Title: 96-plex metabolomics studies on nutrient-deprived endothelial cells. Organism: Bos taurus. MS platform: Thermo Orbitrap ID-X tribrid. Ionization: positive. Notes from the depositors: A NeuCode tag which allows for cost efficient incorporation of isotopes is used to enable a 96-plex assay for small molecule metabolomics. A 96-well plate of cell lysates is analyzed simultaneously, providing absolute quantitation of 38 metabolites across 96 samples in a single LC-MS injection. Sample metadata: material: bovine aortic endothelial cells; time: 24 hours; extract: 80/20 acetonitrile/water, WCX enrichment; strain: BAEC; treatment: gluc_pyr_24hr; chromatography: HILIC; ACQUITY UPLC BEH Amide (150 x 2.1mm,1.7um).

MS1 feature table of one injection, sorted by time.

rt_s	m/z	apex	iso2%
758	275.779	2.9e5	-
758	285.277	2.2e5	-
758	284.795	1.9e5	-
758	276.803	1.4e5	-
758	279.320	1.2e5	-
759	219.242	3.0e5	-
759	250.775	2.9e5	-
759	256.783	1.6e5	-
759	250.273	1.1e5	-
759	280.269	6.8e5	-
759	284.790	3.6e5	-
759	283.784	2.7e5	-
759	284.773	2.1e5	-
759	279.798	2.0e5	-
759	283.281	2.0e5	-
759	280.802	1.8e5	-
759	277.786	1.6e5	-
759	276.785	1.5e5	-
759	280.298	1.4e5	-
759	284.274	1.2e5	-
759	277.787	1.2e5	-
759	276.263	1.1e5	-
760	217.137	1.5e5	-
760	252.271	1.3e5	-
761	276.293	5.2e5	-
761	278.259	5.1e5	-
761	277.297	4.3e5	-
761	284.280	3.1e5	-
761	281.272	2.8e5	-
761	285.292	2.5e5	-
761	276.330	1.6e5	-
761	284.298	1.6e5	-
761	282.278	1.5e5	-
761	281.275	1.5e5	-
761	278.256	1.5e5	-
762	215.697	8.8e5	-
762	219.219	4.4e5	-
762	213.185	3.5e5	-
762	216.204	3.1e5	-
762	215.701	3.0e5	25
762	214.695	2.9e5	-
762	215.144	1.8e5	-
762	216.198	1.2e5	-
762	255.245	6.9e5	-
762	253.820	5.7e5	-
762	251.296	2.7e5	-
762	254.215	2.0e5	-
762	257.340	1.4e5	-
762	279.315	3.8e5	-
762	280.307	2.5e5	-
762	277.301	2.4e5	-
762	279.308	2.2e5	-
762	276.247	1.2e5	-
763	217.206	2.7e5	-
763	219.169	1.2e5	-
763	253.317	7.8e5	-
763	252.296	3.1e5	-
763	253.300	2.7e5	-
763	250.225	1.8e5	-
763	250.222	1.8e5	-
763	252.271	1.3e5	-
763	258.346	1.2e5	-
764	281.278	1.1e6	-
764	280.272	1.1e6	-
764	279.773	9.4e5	-
764	283.290	9.4e5	-
764	280.276	9.3e5	-
764	281.785	7.6e5	-
764	278.308	6.0e5	-
764	278.305	5.8e5	-
764	277.257	5.6e5	-
764	276.296	5.6e5	-
764	285.311	4.9e5	-
764	280.317	4.9e5	-
764	278.260	4.7e5	-
764	280.284	3.5e5	-
764	277.305	2.6e5	-
764	279.312	2.5e5	-
764	281.789	2.4e5	-
764	277.756	2.3e5	-
764	277.268	2.2e5	-
764	281.294	1.7e5	-
764	284.320	1.1e5	-
765	218.737	3.5e5	-
765	217.221	2.1e5	-
765	218.224	1.8e5	-
765	218.240	1.6e5	-
765	249.792	5.5e5	-
765	260.267	5.1e5	-
765	260.769	3.1e5	-
765	252.814	2.7e5	-
765	251.276	2.3e5	-
765	259.266	1.5e5	-
765	249.776	1.4e5	-
765	284.286	2.4e5	-
765	276.265	2.3e5	-
765	282.283	1.7e5	-
765	279.301	1.2e5	-
765	276.279	1.2e5	-
767	214.149	6.3e5	-
